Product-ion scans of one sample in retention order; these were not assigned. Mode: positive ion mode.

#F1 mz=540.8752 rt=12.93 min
Strong (>15%): 129.9847; 158.9653; 200.9523; 226.9532; 265.9617; 279.1504; 324.3220; 326.8860; 362.9282 | Weak (<15%): 538.8355

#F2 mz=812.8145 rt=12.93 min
Strong (>15%): 150.1294; 226.9531; 294.9364; 336.9205; 404.9135; 430.9088; 472.9011; 540.9033; 566.8835; 608.8784

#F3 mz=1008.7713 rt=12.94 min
Strong (>15%): 226.9514; 294.9391; 353.0666; 362.9100; 380.9040; 430.9033; 566.8974; 624.8243; 816.2714; 872.8149

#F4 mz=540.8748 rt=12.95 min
Strong (>15%): 197.9783; 200.9539; 226.9539 | Weak (<15%): 129.9926; 135.0044; 158.9703; 165.0898; 181.0913; 227.9492; 265.9683

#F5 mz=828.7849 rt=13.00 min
Strong (>15%): 226.9516; 294.9477; 352.8909; 420.8899; 430.9195; 556.9499; 624.8441; 692.8524; 744.8610 | Weak (<15%): 333.2504

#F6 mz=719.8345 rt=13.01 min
Strong (>15%): 158.9653; 200.9560; 226.9553; 270.9863; 309.9910; 379.9205; 430.9032; 447.8941; 515.9049; 608.8925

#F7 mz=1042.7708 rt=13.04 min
Strong (>15%): 226.9509; 294.9367; 362.9218; 430.9135; 498.8997; 498.9494; 499.9154; 566.8892; 634.8809; 702.8635

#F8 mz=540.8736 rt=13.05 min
Strong (>15%): 158.9648; 200.9546; 226.9525 | Weak (<15%): 169.0354; 175.0363; 227.9609; 270.9804; 275.1646; 405.2578; 539.3623

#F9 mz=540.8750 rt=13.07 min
Strong (>15%): 158.9641; 200.9527; 226.9503 | Weak (<15%): 129.9921; 134.9992; 140.0770; 202.9889; 242.9377; 537.4996; 539.2589

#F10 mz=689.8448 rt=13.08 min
Strong (>15%): 226.9500; 227.9631; 265.9492; 294.9389; 336.9275; 352.8913; 430.9117; 472.8947; 608.8708; 686.6560

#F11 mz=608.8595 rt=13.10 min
Strong (>15%): 200.9518; 226.9511; 336.9263; 404.9115 | Weak (<15%): 158.9687; 242.9215; 268.9427; 362.9234; 447.9047; 472.9044

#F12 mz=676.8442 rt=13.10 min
Strong (>15%): 158.9639; 200.9513; 226.9516; 242.9268; 336.9275; 362.9192; 404.9136; 430.9153; 472.8984; 540.8873

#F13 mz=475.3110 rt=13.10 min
Strong (>15%): 135.0056; 157.0977; 158.9570; 197.0546; 200.9511; 226.9551; 272.9172; 289.0821; 472.2648; 473.2887

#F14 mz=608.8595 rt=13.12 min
Strong (>15%): 200.9530; 226.9519; 336.9274 | Weak (<15%): 135.0058; 158.9665; 201.9530; 242.9297; 310.9266; 362.9231; 378.9036

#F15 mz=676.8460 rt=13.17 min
Strong (>15%): 200.9541; 226.9540; 336.9284; 362.9229; 404.9203 | Weak (<15%): 158.9630; 268.9437; 270.9779; 310.9344; 378.9072

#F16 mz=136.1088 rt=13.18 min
Strong (>15%): 91.0522; 106.0665; 120.0810; 121.0897; 134.0971 | Weak (<15%): 92.0548; 104.0447; 118.0643; 122.0942; 133.0884

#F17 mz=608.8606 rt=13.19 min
Strong (>15%): 158.9646; 200.9537; 226.9543; 336.9271 | Weak (<15%): 90.9772; 201.9582; 202.9602; 242.9253; 288.9210; 404.9128

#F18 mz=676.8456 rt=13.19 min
Strong (>15%): 158.9641; 200.9540; 226.9499; 336.9286 | Weak (<15%): 337.9364; 362.9243; 378.9036; 430.9146; 432.9183; 582.8721

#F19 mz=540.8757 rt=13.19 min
Strong (>15%): 200.9537; 226.9534 | Weak (<15%): 140.9601; 158.9621; 174.9509; 253.0986; 304.9109; 310.9305; 312.1495; 378.9108

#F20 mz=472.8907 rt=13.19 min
Strong (>15%): 158.9653; 200.9530 | Weak (<15%): 92.9774; 174.9526; 178.9552; 201.9549; 242.9381; 264.8775; 310.9025; 402.8385

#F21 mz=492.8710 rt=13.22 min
Strong (>15%): 158.9640; 160.9754; 220.9337; 221.9343; 288.9204; 289.8713; 336.7970 | Weak (<15%): 200.9590; 278.8974; 491.3364

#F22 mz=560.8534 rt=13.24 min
Strong (>15%): 90.9751; 123.0440; 158.9628; 200.9482; 220.9366; 278.9117; 288.9232; 330.9255; 524.8116; 530.8332

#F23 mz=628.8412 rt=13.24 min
Strong (>15%): 106.9576; 158.9798; 220.9355; 220.9696; 226.9484; 241.1114; 251.1993; 288.9228; 289.9224; 356.9163

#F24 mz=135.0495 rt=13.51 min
Strong (>15%): 97.9667; 106.0668; 116.0638; 120.0818; 121.0883 | Weak (<15%): 93.0522; 103.0546; 105.0579; 123.8531

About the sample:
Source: Acropora yongei
Instrument: maXis
Extract: 70% methanol
Method: C18 UPLC, positive ESI, maXis Q-TOF
Material: coral tissue extract
Dataset: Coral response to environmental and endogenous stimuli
